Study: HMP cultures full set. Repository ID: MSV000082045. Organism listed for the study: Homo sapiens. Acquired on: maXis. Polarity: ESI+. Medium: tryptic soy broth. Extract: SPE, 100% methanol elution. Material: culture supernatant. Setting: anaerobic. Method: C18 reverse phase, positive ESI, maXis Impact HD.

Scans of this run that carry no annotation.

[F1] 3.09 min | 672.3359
M/Z, I(rel)
116.072, 2057
146.035, 1506
183.150, 5308
184.152, 615
211.145, 7793
212.150, 1023
229.156, 1211
230.114, 482
231.126, 1035
234.052, 4163
252.063, 6880
253.064, 719
319.141, 7212
320.144, 1484
326.208, 10000
327.211, 2183
347.135, 4153
348.138, 782
444.190, 5449
445.191, 1288
557.272, 2715
558.273, 612

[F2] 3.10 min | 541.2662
M/Z, I(rel)
116.071, 1609
124.080, 462
151.088, 378
152.072, 1680
154.123, 2365
180.102, 7617
181.102, 458
182.115, 439
194.118, 392
195.150, 3110
215.143, 1014
223.146, 10000
224.147, 887
229.158, 1803
233.141, 694
240.141, 378
251.141, 6948
252.141, 1241
279.134, 6367
280.139, 765
376.190, 604
541.263, 1076

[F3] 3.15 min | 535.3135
M/Z, I(rel)
124.077, 541
140.071, 659
152.071, 488
152.107, 449
180.102, 5669
181.104, 626
182.118, 2003
183.121, 475
194.119, 2812
196.172, 1576
209.130, 400
215.141, 672
237.198, 2396
238.200, 393
265.192, 5986
266.195, 508
293.187, 10000
294.189, 1000
321.183, 2571
322.187, 344
418.235, 734
535.313, 1180

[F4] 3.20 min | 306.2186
M/Z, I(rel)
81.072, 218
86.097, 212
109.075, 278
120.079, 345
135.087, 647
136.099, 447
137.071, 5566
137.107, 338
153.143, 647
159.091, 471
165.140, 2479
167.150, 218
181.136, 653
189.075, 822
193.135, 278
194.141, 695
206.107, 314
209.161, 248
273.182, 242
278.219, 683
291.218, 230
306.219, 10000

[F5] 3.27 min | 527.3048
M/Z, I(rel)
86.098, 278
120.081, 1356
145.066, 319
166.086, 1816
167.089, 359
172.075, 1620
182.064, 253
183.149, 278
185.050, 597
186.056, 445
199.143, 294
200.071, 10000
201.077, 997
215.144, 309
229.156, 2742
230.157, 324
264.163, 627
267.138, 278
271.145, 3770
272.149, 764
299.140, 4910
300.141, 861

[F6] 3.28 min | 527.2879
M/Z, I(rel)
115.052, 242
120.083, 402
133.063, 402
144.081, 472
145.064, 510
157.061, 242
166.129, 281
172.077, 1174
181.095, 242
200.072, 10000
201.077, 1517
228.140, 268
229.153, 2302
230.161, 434
264.161, 268
265.760, 236
271.144, 3469
272.158, 376
299.140, 4331
300.140, 663
395.161, 306
458.210, 268

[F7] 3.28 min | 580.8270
M/Z, I(rel)
86.095, 3447
101.074, 1271
155.074, 1158
159.094, 1384
183.148, 1892
194.118, 4436
195.129, 1638
223.142, 3389
229.156, 10000
230.160, 2795
239.177, 1554
251.144, 2515
263.171, 1187
279.109, 1215
279.143, 1582
322.220, 1158
360.172, 1130
366.139, 1215
376.195, 2515
449.184, 1469
578.269, 1440
579.287, 2683

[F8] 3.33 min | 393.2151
M/Z, I(rel)
86.097, 1726
91.053, 598
132.101, 652
145.074, 965
146.033, 2242
181.045, 530
183.151, 1522
200.129, 666
211.142, 761
216.045, 720
229.157, 10000
230.152, 1290
231.126, 4158
232.135, 829
233.133, 516
234.056, 747
237.158, 775
252.065, 1454
259.121, 1711
319.140, 2839
347.136, 4485
356.171, 2922

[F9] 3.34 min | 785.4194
M/Z, I(rel)
120.080, 1290
146.036, 1605
183.153, 2446
211.144, 853
229.155, 10000
231.121, 1290
234.048, 3064
252.063, 5273
319.142, 4343
347.140, 3782
348.139, 943
439.293, 5566
444.184, 1616
445.193, 898
462.238, 920
515.319, 2458
557.271, 1302
658.384, 2749
659.390, 786
741.422, 2042
769.414, 1100
785.425, 786

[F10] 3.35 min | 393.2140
M/Z, I(rel)
81.071, 1177
86.094, 1177
129.086, 1975
132.101, 1387
133.976, 1177
134.077, 1261
146.030, 1261
147.040, 2269
180.124, 1638
211.144, 4160
229.156, 10000
231.123, 3403
232.128, 1344
234.039, 1597
236.075, 1638
252.060, 2101
259.124, 1597
277.111, 1597
303.137, 1638
319.142, 4033
347.137, 2815
376.207, 1722

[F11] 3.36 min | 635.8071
M/Z, I(rel)
86.097, 1177
116.069, 2174
154.117, 1279
180.100, 2712
181.108, 1254
182.116, 1535
215.140, 1254
227.120, 1254
229.154, 5551
247.147, 1177
264.126, 1305
284.130, 1612
287.187, 1382
331.162, 1637
357.184, 1509
376.183, 2993
380.695, 1587
397.155, 1126
586.275, 1970
613.712, 1228
633.279, 1228
635.803, 10000

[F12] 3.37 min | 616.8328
M/Z, I(rel)
180.101, 6216
181.105, 2072
182.116, 1780
182.157, 1780
199.109, 4175
227.103, 4014
229.149, 2266
233.175, 1748
251.174, 9580
252.176, 1619
266.120, 1489
279.171, 10000
280.172, 2039
281.178, 2072
307.163, 4175
326.172, 1423
341.183, 1489
344.185, 6924
345.185, 1844
404.217, 1521
445.240, 3948
583.324, 1813
